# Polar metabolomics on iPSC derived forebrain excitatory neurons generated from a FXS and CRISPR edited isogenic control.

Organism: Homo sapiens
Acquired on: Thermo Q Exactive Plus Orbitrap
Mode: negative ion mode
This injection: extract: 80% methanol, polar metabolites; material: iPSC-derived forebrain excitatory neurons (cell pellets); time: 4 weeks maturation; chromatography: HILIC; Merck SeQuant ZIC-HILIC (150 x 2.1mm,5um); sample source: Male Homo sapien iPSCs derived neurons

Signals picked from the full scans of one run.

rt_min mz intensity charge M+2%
7.60 234.930 7.1e4 - -
7.60 204.035 5.6e4 - -
7.60 146.863 5.0e4 - -
7.60 290.906 4.2e4 - -
7.60 224.021 4.1e4 - -
7.60 179.860 4.1e4 - -
7.60 252.066 4.0e4 - -
7.60 271.095 3.6e4 - -
7.60 281.107 3.5e4 - -
7.60 260.918 3.4e4 - -
7.60 259.985 1.4e5 1 86
7.62 284.049 1.9e5 - -
7.62 364.889 1.8e5 - -
7.62 268.801 1.6e5 - -
7.62 202.038 1.3e5 - -
7.62 363.023 1.3e5 1 -
7.62 150.886 9.5e4 - -
7.62 295.097 8.3e4 1 -
7.62 289.909 6.8e4 - -
7.62 311.902 6.1e4 - -
7.62 267.035 3.8e4 - -
7.62 182.856 3.6e4 - -
7.62 266.778 3.4e4 - -
7.62 312.899 3.2e4 - -
7.63 251.106 6.8e4 - -
7.63 442.867 3.5e4 - -
7.65 310.902 2.1e5 - -
7.65 154.946 1.4e5 - -
7.65 366.886 1.0e5 - -
7.65 247.061 4.3e4 - -
7.65 362.027 3.4e4 - -
7.65 221.067 3.3e4 - -
7.65 137.023 3.1e4 - -
7.65 346.891 1.5e5 1 -
7.65 346.879 5.2e4 - -
7.65 430.836 4.0e4 1 24
7.67 292.892 1.6e5 - -
7.67 370.869 1.4e5 1 26
7.67 210.842 5.5e4 - -
7.67 365.889 4.0e4 - -
7.67 150.860 3.3e4 - -
7.67 286.048 3.3e4 - -
7.68 371.137 3.6e4 - -
7.70 196.064 1.6e5 - -
7.70 182.074 8.8e4 - -
7.70 174.946 8.7e4 - -
7.70 128.899 4.9e4 - -
7.70 176.858 4.8e4 - -
7.70 137.939 4.2e4 - -
7.72 288.877 9.4e4 - -
7.72 219.052 8.6e4 - -
7.75 105.018 7.8e4 - -
7.75 163.039 7.7e4 - -
7.75 199.073 5.0e4 - -
7.75 148.062 3.7e4 - -
7.75 217.039 3.2e4 - -
7.77 86.939 6.0e4 - -
7.77 112.014 5.3e4 - -
7.77 153.030 3.9e4 - -
7.77 168.041 3.7e4 - -
7.77 219.088 3.7e4 - -
7.79 290.088 2.1e5 - -
7.79 102.018 1.8e5 - -
7.79 112.998 1.5e5 - -
7.79 248.054 1.4e5 - -
7.79 286.880 1.3e5 - -
7.79 136.862 8.5e4 - -
7.79 156.029 4.2e4 - -
7.79 293.891 4.0e4 - -
7.79 72.942 3.6e4 - -
7.79 268.914 3.2e4 - -
7.82 119.034 1.1e5 - -
7.82 132.945 7.3e4 - -
7.82 348.888 6.3e4 - -
7.82 204.825 6.0e4 - -
7.82 262.784 7.4e4 - -
7.82 260.787 3.5e4 - -
7.84 233.924 1.7e5 - -
7.84 176.056 1.3e5 - -
7.84 152.883 1.3e5 - -
7.84 234.921 1.2e5 - -
7.84 197.957 1.1e5 - -
7.84 88.003 1.1e5 - -
7.84 180.859 1.1e5 - -
7.84 268.902 1.0e5 - -
7.84 270.798 9.5e4 - -
7.84 144.866 8.6e4 - -
7.84 178.858 8.4e4 - -
7.84 200.806 8.4e4 - -
7.84 252.942 8.3e4 - -
7.84 266.804 8.2e4 - -
7.84 170.828 7.6e4 - -
7.84 264.781 7.5e4 - -
7.84 135.030 7.0e4 - -
7.84 220.101 5.7e4 - -
7.84 379.115 5.6e4 - -
7.84 272.795 4.8e4 - -
7.84 143.035 4.7e4 - -
7.84 270.899 4.2e4 - -
7.84 254.939 4.1e4 - -
7.84 173.957 3.9e4 - -
7.84 182.856 3.6e4 - -
7.84 291.092 3.4e4 - -
7.84 286.048 3.4e4 - -
7.85 379.083 1.1e5 1 -
7.85 229.948 7.9e4 - -
7.85 326.065 5.9e4 - -
7.85 333.985 3.2e4 - -
7.87 209.934 2.2e5 - -
7.87 283.030 1.9e5 - -
7.87 319.007 1.4e5 1 42
7.87 247.920 1.3e5 - -
7.87 227.951 1.2e5 - -
7.87 294.179 8.8e4 - -
7.87 187.097 8.7e4 - -
7.87 94.971 6.9e4 - -
7.87 264.100 5.4e4 - -
7.87 196.072 5.2e4 - -
7.87 209.947 5.2e4 - -
7.87 282.034 4.5e4 - -
7.87 239.069 4.2e4 - -
7.87 240.100 3.7e4 - -
7.87 378.089 3.6e4 - -
7.87 221.067 3.5e4 - -
7.87 285.111 3.3e4 - -
7.87 270.111 3.2e4 - -
7.87 300.002 3.2e4 - -
7.87 224.057 3.1e4 - -
7.87 328.169 2.1e5 1 35
7.87 245.924 1.0e5 - -
7.87 361.007 7.1e4 - -
7.87 412.970 4.2e4 - -
7.87 236.105 4.1e4 - -
7.87 428.947 4.1e4 - -
7.87 318.010 3.8e4 - -
7.87 426.950 3.6e4 - -
7.87 249.917 3.3e4 - -
7.89 158.081 2.1e5 - -
7.89 192.066 2.0e5 - -
7.89 154.868 1.9e5 - -
7.89 168.835 1.8e5 - -
7.89 134.864 1.7e5 - -
7.89 136.891 1.6e5 - -
7.89 172.829 1.6e5 - -
7.89 295.055 1.5e5 - -
7.89 116.034 1.5e5 - -
7.89 275.055 1.3e5 1 39
7.89 144.066 1.2e5 - -
7.89 205.072 1.1e5 - -
7.89 178.061 1.1e5 - -
7.89 162.078 1.1e5 - -
7.89 239.105 1.1e5 - -
7.89 169.833 1.0e5 - -
7.89 147.030 9.8e4 - -
7.89 72.992 8.2e4 - -
7.89 221.053 8.0e4 - -
7.89 156.066 6.7e4 - -
7.89 158.054 6.2e4 - -
7.89 149.035 6.1e4 - -
7.89 104.024 6.0e4 - -
7.89 135.894 5.8e4 - -
7.89 172.051 5.5e4 - -
7.89 171.831 5.4e4 - -
7.89 207.088 5.0e4 - -
7.89 258.982 5.0e4 - -
7.89 206.082 4.9e4 - -
7.89 329.153 4.6e4 - -
7.89 84.019 4.3e4 - -
7.89 126.019 4.0e4 - -
7.89 100.003 3.4e4 - -
7.89 273.111 3.4e4 - -
7.89 150.041 3.2e4 - -
7.89 235.073 3.2e4 - -
7.89 368.992 5.7e4 - -
7.89 370.988 3.8e4 - -
7.91 369.121 1.1e5 1 -
7.91 76.003 7.7e4 - -
7.91 174.828 6.5e4 - -
7.91 140.071 5.6e4 - -
7.91 353.014 5.0e4 1 70
7.91 220.083 4.9e4 - -
7.91 149.054 4.8e4 - -
7.91 167.057 4.7e4 - -
7.91 190.062 4.7e4 - -
7.91 168.040 4.2e4 - -
7.91 201.801 4.1e4 - -
7.91 239.077 3.7e4 - -
7.91 126.030 3.7e4 - -
7.91 291.927 3.2e4 - -
7.91 368.125 3.2e4 - -
7.91 245.078 3.2e4 - -
7.91 206.068 3.1e4 - -
7.94 311.033 8.3e4 - -
7.94 297.053 8.3e4 1 -
7.94 329.006 7.2e4 - -
7.94 293.010 5.3e4 - -
7.94 308.116 4.8e4 - -
7.94 74.961 4.7e4 - -
7.94 260.980 4.5e4 - -
7.94 250.916 4.2e4 - -
7.94 94.040 4.0e4 - -
7.94 281.151 3.9e4 - -
7.94 181.051 3.8e4 - -
7.94 167.107 3.7e4 - -
7.94 191.974 3.4e4 - -
7.94 254.079 3.1e4 - -
7.94 296.057 3.1e4 - -
7.96 178.006 2.2e5 - -
7.96 210.945 9.0e4 - -
7.96 118.045 7.4e4 - -
7.96 119.946 6.5e4 - -
7.96 103.998 5.9e4 - -
7.96 255.912 4.2e4 - -
7.96 331.002 4.1e4 - -
7.96 436.096 4.0e4 1 58
7.99 253.915 5.3e4 - -
7.99 251.918 4.6e4 - -
7.99 79.029 4.5e4 - -
7.99 233.968 4.4e4 - -
7.99 313.030 3.2e4 - -
7.99 306.100 1.1e5 1 -
7.99 330.003 5.3e4 - -
8.01 300.130 1.3e5 - -
8.01 317.050 6.4e4 1 47
8.01 170.081 4.6e4 - -
8.01 158.030 4.4e4 - -
8.01 139.006 4.3e4 - -
8.01 452.073 4.1e4 - -
8.01 192.077 3.5e4 - -
8.04 260.095 9.1e4 1 -
8.04 292.016 8.7e4 - -
8.04 146.965 7.5e4 - -
8.04 400.132 6.9e4 1 -
8.04 259.079 6.5e4 1 11
8.04 117.074 6.4e4 - -
8.04 394.115 5.7e4 - -
8.04 378.137 5.3e4 1 13
8.04 128.071 4.7e4 - -
8.04 151.039 4.6e4 - -
8.04 293.029 3.9e4 - -
8.04 238.010 3.9e4 - -
8.04 103.039 3.7e4 - -
8.04 422.114 3.3e4 - -
8.04 90.932 3.2e4 - -
8.04 281.073 9.6e4 1 -
8.04 416.096 3.4e4 1 -
8.06 129.018 1.2e5 - -
8.06 200.053 5.4e4 - -
8.06 297.039 3.6e4 - -
8.08 158.043 1.4e5 - -
8.08 119.047 6.2e4 - -
8.08 174.008 6.1e4 - -
8.08 158.126 3.2e4 - -
8.09 281.061 3.1e4 - -
8.11 242.080 8.8e4 - -
8.11 165.091 7.0e4 - -
8.11 375.154 4.4e4 - -
8.11 329.139 3.4e4 - -
8.11 460.168 3.4e4 - -
8.11 271.102 1.2e5 1 -
8.13 138.066 1.6e5 - -
8.13 146.054 1.1e5 - -
8.13 96.055 1.1e5 - -
8.13 160.062 1.1e5 - -
8.13 193.073 8.1e4 - -
8.13 117.045 5.4e4 - -
8.13 84.019 5.4e4 - -
8.13 115.014 5.2e4 - -
8.13 139.984 5.0e4 - -
8.13 219.088 4.9e4 - -
8.13 141.066 4.9e4 - -
8.13 100.003 4.8e4 - -
8.13 215.068 4.8e4 - -
8.13 97.003 4.6e4 - -
8.13 123.030 4.5e4 - -
8.13 95.060 4.2e4 - -
8.13 160.070 4.1e4 - -
8.13 155.045 4.0e4 - -
8.13 141.030 3.8e4 - -
8.13 136.039 3.8e4 - -
8.13 197.056 3.6e4 - -
8.13 135.038 3.6e4 - -
8.13 139.014 3.5e4 - -
8.13 234.100 3.3e4 - -
8.14 318.096 1.8e5 1 -
8.14 271.091 9.9e4 1 -
8.14 312.047 3.2e4 - -
8.16 111.055 8.9e4 - -
8.16 164.082 8.0e4 - -
8.16 93.044 6.3e4 - -
8.16 295.102 4.9e4 - -
8.16 180.077 4.8e4 - -
8.16 167.107 4.6e4 - -
8.16 189.041 4.2e4 - -
8.16 256.096 1.5e5 1 -
8.18 310.115 1.8e5 1 -
8.18 197.021 1.2e5 - -
8.18 152.001 8.0e4 - -
8.18 192.988 5.8e4 - -
8.18 126.019 3.7e4 - -
8.18 387.165 3.7e4 - -
8.18 226.048 3.5e4 - -
8.18 129.038 3.4e4 - -
8.18 115.050 3.3e4 - -
8.18 195.067 3.1e4 - -
8.20 85.028 1.6e5 - -
8.20 174.066 1.4e5 - -
8.20 130.061 1.2e5 - -
8.20 366.109 1.0e5 - -
8.20 226.073 9.8e4 - -
8.20 135.030 8.6e4 - -
8.20 176.082 8.4e4 - -
8.20 203.057 8.4e4 - -
8.20 241.084 8.3e4 - -
8.20 177.041 6.9e4 - -
8.20 264.100 6.0e4 - -
8.20 108.044 5.1e4 - -
8.20 217.084 5.0e4 - -
8.20 190.061 4.8e4 - -
8.20 226.109 4.7e4 - -
8.20 174.041 4.5e4 - -
8.20 231.088 4.4e4 - -
8.20 152.995 4.1e4 - -
8.20 194.905 4.0e4 - -
8.20 258.100 4.0e4 - -
8.20 94.037 4.0e4 - -
8.20 221.104 3.8e4 - -
8.20 253.121 3.6e4 - -
8.20 188.082 3.6e4 - -
8.20 197.093 3.5e4 - -
8.20 267.066 3.4e4 - -
8.20 273.111 3.2e4 - -
8.20 254.116 3.2e4 - -
8.20 199.098 3.2e4 - -
8.23 71.012 1.6e5 - -
8.23 112.050 1.0e5 - -
8.23 143.034 7.1e4 - -
8.23 334.126 4.1e4 - -
8.23 112.984 3.8e4 - -
8.23 83.012 3.4e4 - -
8.25 242.052 9.8e4 - -
8.25 211.097 5.0e4 - -
8.25 349.162 4.7e4 1 -
8.25 138.981 4.2e4 - -
8.25 77.968 4.0e4 - -
8.25 421.066 3.9e4 - -
8.25 220.101 3.6e4 - -
8.28 346.056 1.2e5 - -
8.28 125.023 5.6e4 - -
8.28 106.980 5.2e4 - -
8.28 176.043 4.5e4 - -
8.28 417.189 3.2e4 - -
8.28 286.102 7.9e4 1 -
8.30 239.140 1.4e5 - -
8.30 116.927 1.2e5 - -
8.35 115.002 8.7e4 - -
8.35 123.901 4.6e4 - -
8.35 322.113 9.9e4 1 -
8.37 175.024 8.3e4 - -
8.37 79.956 6.8e4 - -
8.37 203.020 5.0e4 - -
8.37 301.059 4.4e4 - -
8.37 231.099 4.1e4 - -
8.37 185.154 4.0e4 - -
8.37 281.116 3.4e4 - -
8.38 562.036 3.3e4 1 -
8.40 230.039 1.7e5 1 -
8.40 163.024 1.1e5 - -
8.40 335.095 8.2e4 1 -
8.40 208.984 7.5e4 - -
8.40 201.019 6.8e4 - -
8.40 146.058 5.5e4 - -
8.40 101.071 4.8e4 - -
8.40 110.071 4.4e4 - -
8.40 84.044 3.2e4 - -
8.42 319.027 6.0e4 - -
8.42 271.004 5.5e4 - -
8.42 168.014 4.2e4 - -
8.44 90.970 2.3e5 - -
8.44 207.036 1.1e5 - -
8.44 103.002 7.0e4 - -
8.44 128.054 4.8e4 - -
8.44 278.043 3.2e4 - -
8.47 95.024 2.2e5 - -
8.47 158.046 1.8e5 - -
8.47 117.020 1.7e5 - -
8.47 152.046 1.3e5 - -
8.47 196.062 1.2e5 - -
8.47 169.051 1.2e5 - -
8.47 97.039 1.2e5 - -
8.47 108.055 1.2e5 - -
8.47 134.071 1.2e5 - -
8.47 94.003 1.1e5 - -
8.47 119.060 1.1e5 - -
8.47 155.035 1.1e5 - -
8.47 158.071 1.1e5 - -
8.47 147.030 9.9e4 - -
8.47 199.062 9.7e4 - -
8.47 158.035 9.6e4 - -
8.47 211.073 9.5e4 - -
